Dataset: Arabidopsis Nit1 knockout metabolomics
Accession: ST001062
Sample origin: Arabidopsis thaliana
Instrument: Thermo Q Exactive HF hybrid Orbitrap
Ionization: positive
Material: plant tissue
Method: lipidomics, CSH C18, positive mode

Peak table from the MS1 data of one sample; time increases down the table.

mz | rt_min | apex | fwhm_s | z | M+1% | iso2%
191.6389 | 4.21 | 4.7e6 | 3 | - | - | -
191.8840 | 4.21 | 3.6e6 | 3 | - | - | -
749.5197 | 4.21 | 3.0e6 | 3 | 1 | 57 | -
191.8896 | 4.21 | 2.2e6 | 3 | - | - | -
599.5050 | 4.21 | 1.6e6 | 2 | 1 | 41 | -
808.5576 | 4.21 | 1.4e6 | 2 | 1 | 56 | -
731.5107 | 4.21 | 1.1e6 | 2 | - | - | -
146.8640 | 4.21 | 1.1e6 | 2 | - | - | -
798.5624 | 4.21 | 1.0e6 | 2 | - | - | -
789.5467 | 4.21 | 8.4e5 | 3 | - | - | -
766.1633 | 4.21 | 7.3e5 | 2 | - | - | -
146.8676 | 4.21 | 5.9e5 | 2 | - | - | -
307.2271 | 4.22 | 4.1e6 | 2 | - | - | -
547.4721 | 4.22 | 3.3e6 | 2 | - | - | -
736.5135 | 4.22 | 1.6e6 | 2 | - | - | -
802.5349 | 4.23 | 5.3e6 | 3 | 1 | 55 | -
184.0735 | 4.25 | 4.2e6 | 3 | - | - | -
439.3786 | 4.25 | 2.2e6 | 3 | - | - | -
781.1589 | 4.25 | 9.3e5 | 3 | - | - | -
125.0000 | 4.25 | 7.2e5 | 3 | - | - | -
257.2113 | 4.25 | 4.0e6 | 3 | - | - | -
686.4768 | 4.27 | 3.5e6 | 3 | 1 | 54 | -
961.5885 | 4.27 | 3.2e6 | 2 | - | - | -
239.1535 | 4.27 | 1.8e6 | 2 | - | - | -
239.1607 | 4.27 | 9.1e5 | 2 | - | - | -
239.4048 | 4.27 | 8.3e5 | 2 | - | - | -
429.3732 | 4.28 | 3.1e6 | 2 | - | - | -
819.5720 | 4.28 | 3.3e6 | 5 | - | - | -
337.2742 | 4.28 | 3.2e6 | 5 | - | - | -
451.3578 | 4.28 | 3.1e6 | 2 | 1 | 46 | -
630.5092 | 4.28 | 2.5e6 | 4 | - | - | -
739.5124 | 4.28 | 2.1e6 | 2 | - | - | -
757.5256 | 4.29 | 3.1e6 | 3 | 1 | 50 | -
153.3678 | 4.29 | 3.0e6 | 3 | - | - | -
333.2427 | 4.29 | 2.7e6 | 3 | - | - | -
862.6414 | 4.29 | 2.7e6 | 3 | - | - | -
153.3717 | 4.29 | 2.2e6 | 3 | - | - | -
198.6442 | 4.29 | 2.0e6 | 3 | - | - | -
261.2215 | 4.29 | 1.7e6 | 2 | - | - | -
777.5423 | 4.29 | 1.5e6 | 3 | - | - | -
353.2688 | 4.29 | 7.6e5 | 2 | - | - | -
799.7535 | 4.29 | 7.1e5 | 3 | - | - | -
793.9621 | 4.29 | 6.8e5 | 2 | - | - | -
304.2114 | 4.30 | 2.3e6 | 6 | - | - | -
497.3110 | 4.30 | 2.2e6 | 2 | - | - | -
776.5403 | 4.31 | 4.9e6 | 4 | - | - | -
503.3743 | 4.31 | 1.1e6 | 2 | - | - | -
153.6189 | 4.31 | 1.1e6 | 3 | - | - | -
153.6222 | 4.31 | 8.0e5 | 3 | - | - | -
797.5752 | 4.31 | 1.0e6 | 1 | - | - | -
846.5868 | 4.31 | 5.4e5 | 4 | - | - | -
425.8018 | 4.32 | 5.3e6 | 3 | 2 | 61 | -
143.3693 | 4.33 | 2.1e6 | 3 | - | - | -
417.3155 | 4.33 | 1.8e6 | 3 | - | - | -
143.3729 | 4.33 | 1.4e6 | 3 | - | - | -
190.6286 | 4.34 | 2.5e6 | 3 | - | - | -
767.4849 | 4.34 | 2.2e6 | 3 | 1 | 53 | -
190.6341 | 4.34 | 1.5e6 | 3 | - | - | -
190.8796 | 4.34 | 1.1e6 | 3 | - | - | -
789.5409 | 4.34 | 8.5e5 | 2 | - | - | -
311.2587 | 4.34 | 8.4e5 | 3 | - | - | -
143.6204 | 4.34 | 7.5e5 | 3 | - | - | -
790.5619 | 4.34 | 4.8e6 | 2 | 1 | 45 | -
918.6150 | 4.34 | 1.7e6 | 2 | - | - | -
416.3892 | 4.35 | 1.3e6 | 3 | - | - | -
556.4577 | 4.35 | 7.2e5 | 2 | - | - | -
447.3474 | 4.35 | 1.6e6 | 3 | 1 | 19 | -
143.8732 | 4.35 | 1.1e6 | 2 | - | - | -
213.1363 | 4.35 | 8.3e5 | 2 | - | - | -
143.8767 | 4.35 | 7.9e5 | 2 | - | - | -
569.4356 | 4.35 | 6.9e5 | 4 | - | - | -
213.1424 | 4.35 | 5.9e5 | 2 | - | - | -
208.8801 | 4.35 | 5.2e5 | 2 | - | - | -
184.6236 | 4.38 | 4.3e6 | 2 | 2 | 11 | -
184.6289 | 4.38 | 2.8e6 | 2 | - | - | -
597.4885 | 4.38 | 2.2e6 | 3 | 1 | 50 | -
184.8743 | 4.38 | 1.9e6 | 2 | - | - | -
774.5648 | 4.38 | 1.6e6 | 3 | 1 | 43 | -
714.5866 | 4.38 | 5.6e5 | 2 | - | - | -
192.1353 | 4.38 | 5.1e5 | 2 | - | - | -
816.5169 | 4.38 | 4.8e6 | 2 | 1 | 54 | 18
641.5148 | 4.38 | 4.5e6 | 2 | 1 | 47 | 12
752.5228 | 4.38 | 3.8e6 | 3 | 1 | 47 | -
771.5645 | 4.38 | 1.4e6 | 3 | - | - | -
184.8796 | 4.38 | 1.2e6 | 2 | - | - | -
926.5374 | 4.38 | 7.3e5 | 3 | - | - | -
862.5726 | 4.38 | 6.7e5 | 2 | - | - | -
159.0112 | 4.38 | 6.5e5 | 16 | - | - | -
462.1475 | 4.38 | 6.3e5 | 3 | 1 | 23 | -
1010.6781 | 4.38 | 5.1e5 | 1 | - | - | -
716.5685 | 4.39 | 4.2e6 | 3 | 1 | 45 | 15
857.5164 | 4.39 | 8.8e5 | 5 | - | - | -
778.5391 | 4.39 | 6.8e5 | 5 | - | - | -
760.4867 | 4.39 | 1.7e6 | 2 | - | - | -
549.4885 | 4.39 | 9.8e5 | 3 | 1 | 57 | -
214.1004 | 4.39 | 9.6e5 | 6 | - | - | -
341.3056 | 4.39 | 6.1e5 | 4 | - | - | -
944.6316 | 4.40 | 1.3e6 | 3 | 1 | 60 | -
702.5514 | 4.40 | 6.5e5 | 2 | 1 | 37 | -
759.5028 | 4.40 | 5.9e5 | 2 | - | - | -
411.7862 | 4.41 | 2.7e6 | 3 | 2 | 43 | -
935.5717 | 4.41 | 2.3e6 | 3 | 1 | 57 | -
930.6166 | 4.41 | 2.3e6 | 2 | 1 | 50 | -
949.5869 | 4.41 | 1.1e6 | 3 | 1 | 54 | -
925.5329 | 4.41 | 9.2e5 | 5 | - | - | -
182.6314 | 4.41 | 8.8e5 | 3 | - | - | -
601.4844 | 4.41 | 5.9e5 | 3 | - | - | -
182.6366 | 4.41 | 5.8e5 | 3 | - | - | -
209.0811 | 4.41 | 4.8e5 | 8 | - | - | -
156.1134 | 4.42 | 8.1e5 | 11 | - | - | -
785.5184 | 4.43 | 2.1e6 | 3 | 1 | 46 | 13
782.4970 | 4.43 | 1.8e6 | 4 | 1 | 40 | 11
601.5198 | 4.43 | 1.8e6 | 5 | - | - | -
905.5801 | 4.43 | 1.8e6 | 3 | 1 | 42 | -
878.5768 | 4.43 | 1.6e6 | 5 | - | - | -
911.5717 | 4.43 | 1.3e6 | 4 | 1 | 47 | 17
716.2303 | 4.43 | 8.1e5 | 2 | - | - | -
187.0619 | 4.43 | 7.3e5 | 10 | - | - | -
799.5256 | 4.43 | 6.8e5 | 5 | - | - | -
717.2312 | 4.43 | 6.3e5 | 2 | 1 | 52 | -
478.3901 | 4.43 | 5.1e5 | 9 | - | - | -
883.5315 | 4.43 | 4.9e5 | 4 | - | - | -
171.1494 | 4.43 | 4.9e5 | 7 | - | - | -
961.5861 | 4.43 | 4.9e5 | 5 | - | - | -
187.0578 | 4.43 | 4.9e5 | 9 | - | - | -
300.1450 | 4.44 | 8.7e5 | 12 | - | - | -
206.0896 | 4.44 | 6.2e5 | 11 | - | - | -
232.1198 | 4.44 | 1.3e6 | 13 | - | - | -
236.1679 | 4.45 | 1.5e6 | 11 | - | - | -
599.5045 | 4.45 | 7.7e5 | 8 | - | - | -
350.2547 | 4.45 | 6.3e5 | 10 | - | - | -
769.4892 | 4.45 | 6.2e5 | 3 | 1 | 43 | -
671.4662 | 4.45 | 6.0e5 | 5 | 1 | 38 | -
722.4747 | 4.45 | 5.6e5 | 3 | 1 | 50 | -
205.0863 | 4.46 | 5.3e6 | 14 | - | - | -
324.2174 | 4.46 | 3.5e6 | 9 | 1 | 21 | 2
770.5797 | 4.46 | 1.9e6 | 3 | 1 | 60 | 19
744.5542 | 4.46 | 1.8e6 | 3 | 1 | 20 | -
563.4681 | 4.46 | 1.4e6 | 2 | 1 | 33 | -
436.3426 | 4.46 | 1.1e6 | 7 | 1 | 29 | -
788.5461 | 4.46 | 8.4e5 | 8 | - | - | -
693.4479 | 4.46 | 7.2e5 | 3 | 1 | 40 | -
719.4640 | 4.46 | 7.1e5 | 3 | 1 | 44 | -
602.5228 | 4.46 | 6.6e5 | 5 | - | - | -
697.4816 | 4.46 | 5.9e5 | 4 | - | - | -
233.1124 | 4.46 | 5.3e5 | 12 | - | - | -
928.5559 | 4.46 | 4.9e5 | 2 | - | - | -
916.6074 | 4.46 | 4.9e5 | 3 | 1 | 59 | -
762.5538 | 4.47 | 3.6e6 | 2 | 1 | 44 | -
301.1412 | 4.47 | 1.5e6 | 5 | 1 | 19 | -
561.4883 | 4.47 | 1.1e6 | 3 | 1 | 38 | -
366.2644 | 4.47 | 9.9e5 | 11 | 1 | 25 | -
767.5079 | 4.47 | 9.5e5 | 2 | 1 | 39 | -
755.4846 | 4.47 | 5.4e5 | 2 | - | - | -
214.1022 | 4.47 | 1.2e6 | 9 | - | - | -
160.0230 | 4.47 | 5.0e5 | 7 | - | - | -
242.1210 | 4.47 | 4.8e5 | 8 | - | - | -
862.5726 | 4.48 | 5.1e6 | 3 | 1 | 53 | 20
531.4087 | 4.48 | 2.0e6 | 3 | 1 | 27 | -
750.5304 | 4.48 | 1.1e6 | 4 | - | - | -
395.3315 | 4.48 | 6.9e5 | 3 | 1 | 41 | -
214.0778 | 4.49 | 1.3e6 | 13 | - | - | -
714.5521 | 4.49 | 9.8e5 | 3 | 1 | 33 | -
726.5078 | 4.50 | 4.6e6 | 3 | 1 | 47 | 9
872.6026 | 4.50 | 4.5e6 | 3 | 1 | 47 | 12
698.5013 | 4.50 | 2.1e6 | 2 | 1 | 47 | -
906.6173 | 4.50 | 1.7e6 | 3 | 1 | 71 | -
630.5103 | 4.50 | 6.8e5 | 3 | 1 | 45 | -
903.4911 | 4.50 | 6.0e5 | 3 | - | - | -
904.4925 | 4.50 | 5.8e5 | 2 | - | - | -
789.5496 | 4.50 | 4.8e5 | 3 | - | - | -
424.7941 | 4.51 | 2.4e6 | 3 | 2 | 57 | -
199.1888 | 4.51 | 1.8e6 | 17 | - | - | -
970.6487 | 4.51 | 1.1e6 | 3 | 1 | 61 | -
881.5229 | 4.51 | 1.1e6 | 3 | - | - | -
447.3478 | 4.51 | 6.3e5 | 4 | - | - | -
397.3472 | 4.52 | 3.2e6 | 3 | 1 | 31 | -
191.1326 | 4.52 | 1.0e6 | 3 | - | - | -
882.5253 | 4.52 | 9.6e5 | 2 | - | - | -
143.8733 | 4.52 | 9.1e5 | 3 | - | - | -
592.5027 | 4.52 | 8.2e5 | 3 | - | - | -
191.1380 | 4.52 | 6.7e5 | 3 | - | - | -
816.6513 | 4.52 | 5.6e5 | 4 | 1 | 61 | -
143.8768 | 4.52 | 5.3e5 | 3 | - | - | -
786.5035 | 4.52 | 2.6e6 | 3 | 1 | 63 | 11
812.5814 | 4.52 | 1.7e6 | 3 | 1 | 45 | -
444.4205 | 4.52 | 9.8e5 | 3 | 1 | 27 | -
806.5781 | 4.52 | 7.2e5 | 3 | - | - | -
406.7941 | 4.52 | 6.6e5 | 3 | 2 | 55 | -
700.4927 | 4.53 | 2.4e6 | 3 | 1 | 40 | -
429.3732 | 4.53 | 9.7e5 | 3 | 1 | 30 | -
734.5805 | 4.53 | 9.2e5 | 3 | 1 | 48 | -
909.5004 | 4.53 | 6.4e5 | 2 | 1 | 79 | -
409.3836 | 4.53 | 6.2e5 | 2 | - | - | -
445.3682 | 4.53 | 5.8e5 | 3 | 1 | 26 | -
434.3634 | 4.53 | 5.0e5 | 2 | - | - | -
601.5196 | 4.54 | 5.0e6 | 3 | 1 | 39 | 9
878.5772 | 4.54 | 4.1e6 | 3 | 1 | 50 | 17
784.5561 | 4.54 | 3.6e6 | 3 | 1 | 51 | 16
861.5512 | 4.54 | 1.8e6 | 3 | 1 | 50 | -
